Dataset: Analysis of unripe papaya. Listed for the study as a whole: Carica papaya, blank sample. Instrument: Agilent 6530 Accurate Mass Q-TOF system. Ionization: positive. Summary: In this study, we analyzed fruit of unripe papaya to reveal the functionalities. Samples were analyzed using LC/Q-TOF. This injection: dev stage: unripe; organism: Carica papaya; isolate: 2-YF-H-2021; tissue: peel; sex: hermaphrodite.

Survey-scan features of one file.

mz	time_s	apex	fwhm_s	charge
168.066	119	1.6e3	2	-
328.106	120	2.5e3	7	-
128.068	120	2.4e3	5	-
198.969	120	2.5e3	6	-
208.035	120	2.2e3	3	-
379.090	120	2.1e3	5	-
203.052	120	1.8e3	8	-
114.054	120	1.4e3	8	-
100.075	120	1.9e3	5	-
88.045	120	1.6e3	2	-
225.016	120	1.3e3	4	-
577.106	120	2.7e3	7	-
109.029	120	2.4e3	7	-
175.976	120	1.2e3	5	-
253.105	121	1.5e3	2	-
115.039	121	2.0e3	8	-
271.078	121	1.8e3	3	-
235.091	121	1.6e3	5	-
740.159	121	1.2e3	6	-
396.034	121	2.8e3	7	-
149.059	121	2.6e3	1	-
290.072	121	2.5e3	4	-
186.077	121	2.0e3	2	-
206.101	121	1.9e3	5	-
218.100	121	1.6e3	3	-
118.086	121	1.3e3	3	-
161.091	121	2.4e3	1	-
122.054	122	2.6e3	20	-
371.085	122	2.5e3	6	-
144.065	122	1.5e3	7	-
277.001	122	2.8e3	8	-
307.102	122	2.4e3	7	-
311.122	122	1.8e3	2	-
458.186	122	1.8e3	4	-
362.149	122	1.7e3	1	-
114.950	122	1.6e3	4	-
838.137	122	1.3e3	4	1
344.130	122	1.2e3	2	-
307.013	122	1.5e3	7	-
126.952	123	1.7e3	9	-
323.144	123	1.6e3	3	-
162.078	123	1.5e3	4	-
367.084	123	1.2e3	2	-
161.092	123	2.9e3	4	-
443.047	123	1.9e3	8	-
155.974	123	2.2e3	9	-
130.974	123	1.9e3	7	-
147.024	124	1.2e3	5	-
126.957	124	1.5e3	3	-
87.925	124	1.4e3	8	-
87.051	124	1.2e3	5	-
114.979	125	1.3e3	2	-
261.111	125	1.2e3	2	-
130.970	126	2.2e3	2	-
115.088	126	1.7e3	6	-
260.110	126	1.5e3	3	-
571.144	126	1.4e3	3	-
320.154	126	1.6e3	4	-
142.961	126	1.5e3	4	-
100.932	126	1.2e3	5	-
184.984	126	1.2e3	5	-
301.139	126	2.4e3	5	-
133.093	126	1.9e3	5	-
200.003	127	1.8e3	3	-
157.097	127	1.8e3	5	-
277.106	127	2.4e3	3	-
139.967	127	1.7e3	10	-
158.080	127	1.9e3	9	-
279.130	127	1.9e3	1	-
176.218	127	1.5e3	4	-
124.963	128	1.3e3	7	-
159.969	128	1.2e3	5	-
339.165	128	2.6e3	9	-
279.124	128	1.5e3	2	-
301.138	129	2.0e3	5	-
599.277	129	1.3e3	4	-
142.963	129	1.8e3	3	-
275.158	129	1.5e3	7	-
126.963	129	1.5e3	5	-
132.120	129	2.2e3	6	-
193.069	129	1.3e3	2	-
175.015	130	1.3e3	2	-
219.098	130	1.4e3	4	-
348.069	130	2.7e3	8	-
193.070	131	1.9e3	5	-
147.069	131	1.7e3	4	-
99.969	131	1.2e3	7	-
154.966	131	1.7e3	7	-
109.944	131	1.5e3	12	-
172.976	131	1.2e3	3	-
256.082	131	1.2e3	8	-
129.052	132	1.2e3	2	-
161.056	132	1.6e3	4	-
143.035	132	1.7e3	15	-
206.103	132	1.6e3	2	-
242.090	133	1.5e3	2	-
125.965	133	1.3e3	19	-
238.038	133	1.2e3	3	-
112.958	133	1.8e3	14	-
203.113	133	1.7e3	5	-
130.967	134	3.0e3	17	-
109.032	134	2.3e3	5	-
147.073	134	2.1e3	8	-
271.085	134	2.0e3	4	-
128.070	134	1.6e3	4	-
100.932	134	1.3e3	2	-
307.147	134	1.4e3	5	-
309.130	134	1.3e3	4	-
205.117	135	1.3e3	5	-
70.958	135	1.4e3	36	-
295.115	135	2.1e3	2	-
77.502	135	1.6e3	12	-
381.115	136	1.8e3	6	-
99.927	137	1.8e3	17	-
128.072	137	1.2e3	2	-
157.966	137	2.6e3	18	-
167.091	137	2.2e3	5	-
139.970	137	1.5e3	3	-
142.053	137	1.2e3	4	-
143.959	138	1.5e3	9	-
184.984	138	1.2e3	9	-
112.956	138	2.1e3	1	-
139.965	138	2.1e3	3	-
111.983	138	2.3e3	47	-
300.126	138	1.5e3	5	-
959.963	139	1.6e3	20	-
99.968	139	1.4e3	10	-
114.982	139	1.7e3	16	-
129.969	139	1.3e3	17	-
121.139	139	1.2e3	1	-
158.040	139	1.5e3	4	-
189.122	139	2.5e3	4	-
231.134	139	1.4e3	4	-
159.971	140	1.5e3	9	-
232.046	140	1.3e3	3	-
109.944	140	1.3e3	9	-
232.980	140	1.2e3	6	-
136.062	140	1.8e3	4	-
291.130	140	1.6e3	4	-
284.097	140	1.8e3	5	-
116.976	140	1.4e3	23	-
177.037	141	1.3e3	2	-
246.142	141	1.2e3	5	-
137.964	141	1.2e3	8	-
200.000	141	2.2e3	13	-
250.128	141	3.0e3	7	-
139.968	141	2.0e3	2	-
124.962	142	1.6e3	25	-
216.122	142	2.5e3	10	-
126.969	143	2.7e3	6	-
130.087	143	2.2e3	4	-
154.968	143	1.7e3	12	-
295.115	143	1.9e3	4	-
192.085	143	1.5e3	5	-
100.934	143	1.4e3	2	-
143.964	143	1.5e3	3	-
203.103	143	1.4e3	5	-
189.990	144	2.8e3	3	-
238.091	144	1.4e3	9	-
130.971	144	1.6e3	1	-
266.122	145	1.6e3	10	-
73.084	145	1.3e3	6	-
183.972	145	1.2e3	2	-
148.060	146	1.5e3	7	-
233.951	146	2.6e3	6	-
126.965	146	1.7e3	3	-
100.939	146	1.4e3	2	-
286.923	146	2.1e3	11	-
188.950	146	1.3e3	2	-
280.270	146	1.2e3	1	-
147.076	146	1.2e3	8	-
204.995	147	1.3e3	3	-
130.092	147	2.9e3	8	-
324.970	147	1.6e3	7	-
146.091	147	1.5e3	3	-
200.003	148	1.4e3	2	-
167.974	148	2.1e3	8	-
246.991	148	2.5e3	10	-
319.965	149	1.2e3	7	-
231.975	149	2.8e3	8	-
183.969	149	2.1e3	8	-
130.049	149	1.6e3	18	-
227.978	149	1.5e3	6	-
230.980	150	2.0e3	3	-
323.970	150	1.5e3	6	-
286.926	150	1.9e3	3	-
116.972	150	1.2e3	3	-
281.143	150	2.7e3	3	-
154.967	151	2.1e3	29	-
126.960	151	1.5e3	3	-
100.933	151	1.3e3	2	-
147.074	151	1.2e3	6	-
227.979	151	1.4e3	3	-
210.095	151	1.7e3	5	-
368.120	151	1.4e3	3	-
231.975	152	2.2e3	4	-
295.113	152	1.5e3	9	-
146.092	152	1.8e3	8	-
126.964	152	1.6e3	10	-
266.125	152	1.3e3	3	-
247.128	153	2.0e3	5	-
182.980	153	2.5e3	7	-
87.925	154	2.7e3	42	-
112.959	154	2.0e3	16	-
89.940	154	1.4e3	24	-
186.963	155	1.6e3	7	-
156.971	155	1.4e3	3	-
233.956	155	1.9e3	2	-
114.980	155	1.6e3	3	-
266.120	155	1.4e3	2	-
183.970	155	1.1e3	3	-
157.965	156	2.6e3	2	-
139.972	156	1.7e3	2	-
116.975	156	1.5e3	11	-
159.970	156	1.4e3	1	-
129.969	156	1.3e3	9	-
186.960	157	2.3e3	1	-
257.113	157	1.3e3	6	-
175.017	157	1.3e3	10	-
137.965	157	1.2e3	7	-
248.078	158	1.2e3	6	-
139.970	158	1.7e3	6	-
156.969	158	1.7e3	17	-
278.572	158	1.3e3	2	-
117.935	159	2.5e3	27	-
109.945	159	1.3e3	15	-
133.062	159	2.0e3	6	-
178.988	159	1.2e3	1	-
199.999	160	2.2e3	29	-
114.981	160	2.0e3	13	-
100.933	160	1.5e3	1	-
143.960	160	1.5e3	18	-
156.973	160	1.4e3	4	-
114.979	160	1.7e3	2	-
142.962	161	2.4e3	9	-
959.960	161	1.6e3	3	-
124.962	161	1.5e3	14	-
186.958	161	2.5e3	4	-
160.059	161	2.1e3	7	-
102.055	161	2.1e3	5	-
100.936	161	1.7e3	13	-
77.502	161	1.4e3	6	-
126.967	161	1.3e3	3	-
160.062	162	1.8e3	2	-
159.968	162	1.3e3	3	-
207.069	162	2.2e3	6	-
200.127	162	1.8e3	6	-
249.994	162	1.2e3	5	-
129.969	162	1.1e3	7	-
76.040	162	1.8e3	3	-
159.965	163	1.4e3	1	-
186.961	163	2.4e3	5	-
142.049	163	2.1e3	5	-
172.974	164	2.2e3	3	-
257.130	164	1.2e3	6	-
130.048	164	1.6e3	10	-
133.061	164	1.4e3	4	-
256.081	164	2.9e3	4	-
189.123	164	2.6e3	7	-
226.072	164	1.7e3	3	-
307.586	165	1.4e3	3	-
238.071	165	2.7e3	6	-
126.966	165	1.6e3	11	-
159.970	165	1.4e3	1	-
314.085	165	1.3e3	4	-
139.969	165	1.9e3	7	-
154.998	167	1.3e3	11	-
186.960	167	2.4e3	12	-
99.968	167	1.6e3	29	-
312.111	167	1.5e3	5	-
88.932	167	2.4e3	55	-
159.966	168	1.6e3	7	-
247.129	168	1.3e3	6	-
175.017	169	1.3e3	19	-
142.051	169	1.4e3	5	-
77.502	169	1.2e3	11	-
109.945	169	1.3e3	4	-
129.969	169	1.3e3	11	-
193.929	170	2.2e3	23	-
959.965	170	1.7e3	20	-
307.582	171	1.3e3	2	-
249.994	171	1.2e3	7	-
116.977	171	1.3e3	20	-
137.964	171	1.2e3	24	-
182.981	171	2.9e3	3	-
100.936	171	2.0e3	10	-
114.983	171	1.9e3	8	-
112.958	172	2.1e3	31	-
388.110	172	2.5e3	5	-
156.972	172	1.4e3	2	-
307.086	172	2.5e3	3	-
139.968	173	1.6e3	9	-
229.154	174	2.4e3	4	-
142.962	174	2.3e3	30	-
304.060	174	2.9e3	3	-
351.175	174	2.3e3	4	-
133.062	174	1.4e3	5	-
337.158	174	1.3e3	8	-
229.973	174	3.0e3	5	-
207.086	174	1.3e3	4	-
428.165	174	3.0e3	3	-
84.045	174	2.8e3	3	-
259.094	174	2.5e3	3	-
260.161	174	2.4e3	3	-
446.150	174	1.7e3	4	-
113.034	174	1.5e3	3	-
144.100	174	1.2e3	3	-
326.125	175	2.4e3	4	-
200.052	175	1.9e3	6	-
190.105	175	1.8e3	3	-
381.186	175	1.7e3	4	-
159.969	175	1.6e3	17	-
124.963	175	1.5e3	13	-
247.128	175	1.3e3	3	-
157.047	175	1.2e3	2	-
331.195	175	1.2e3	2	-
241.153	175	2.2e3	4	-
190.108	175	1.4e3	2	-
315.096	175	1.2e3	3	-
123.044	175	2.8e3	4	-
289.055	175	2.8e3	5	-
277.143	175	1.9e3	4	-
284.099	176	2.1e3	5	-
119.048	176	1.4e3	4	-
186.966	176	1.3e3	2	-
166.063	176	1.2e3	4	-
422.213	176	1.2e3	2	-
203.101	177	2.1e3	2	-
203.103	177	2.1e3	4	-
147.042	177	1.2e3	2	-
143.960	178	1.4e3	27	-
191.953	179	1.3e3	16	-
98.012	179	1.2e3	2	-
114.982	179	2.1e3	24	-
109.945	179	1.6e3	19	-
156.973	181	1.2e3	7	-
133.066	181	1.8e3	16	-
112.959	181	1.6e3	3	-
149.044	181	1.5e3	9	-
206.101	182	1.7e3	4	-
186.961	182	1.7e3	7	-
154.967	182	1.4e3	11	-
249.996	183	1.7e3	14	-
186.964	183	1.5e3	1	-
139.966	183	1.5e3	7	-
429.150	184	3.0e3	6	-
114.055	184	1.5e3	7	-
100.933	184	1.3e3	3	-
77.502	186	1.5e3	26	-
261.109	187	1.4e3	6	-
182.981	187	2.9e3	6	-
186.960	187	1.6e3	4	-
139.968	188	1.4e3	6	-
261.106	188	1.3e3	2	-
175.017	188	1.2e3	2	-
99.927	189	1.5e3	7	-
249.995	190	1.7e3	15	-
143.034	190	1.2e3	19	-
186.964	191	1.5e3	2	-
276.146	192	1.8e3	3	-
133.068	192	1.4e3	1	-
112.955	193	1.5e3	2	-
172.974	193	1.4e3	9	-
193.929	193	1.6e3	5	-
186.959	193	1.4e3	4	-
694.139	194	1.2e3	20	-
131.932	194	1.2e3	3	-
142.964	195	1.7e3	11	-
186.963	195	1.4e3	2	-
176.930	196	2.1e3	58	-
159.970	196	1.3e3	12	-
139.968	197	1.5e3	13	-
154.967	197	1.4e3	1	-
100.933	197	1.3e3	2	-
143.958	197	1.2e3	3	-
193.930	197	1.5e3	11	-
99.927	198	1.5e3	18	-
133.068	198	1.6e3	3	-
199.998	198	1.3e3	2	-
121.139	199	1.7e3	4	-
442.181	199	1.8e3	5	-
159.971	200	1.2e3	1	-
131.930	200	1.6e3	6	-
133.065	202	1.4e3	3	-
959.963	202	1.5e3	20	-
217.118	202	1.2e3	5	-
176.026	202	1.2e3	7	-
87.100	202	1.4e3	4	-
186.961	203	1.6e3	5	-
149.044	203	1.4e3	17	-
133.065	203	1.4e3	4	-
172.972	205	1.3e3	7	-
143.958	205	1.3e3	4	-
121.139	205	1.6e3	20	-
249.996	206	1.6e3	11	-
131.930	206	1.2e3	6	-
191.954	206	1.2e3	8	-
203.137	207	1.4e3	5	-
156.969	207	1.3e3	14	-
143.960	207	1.3e3	18	-
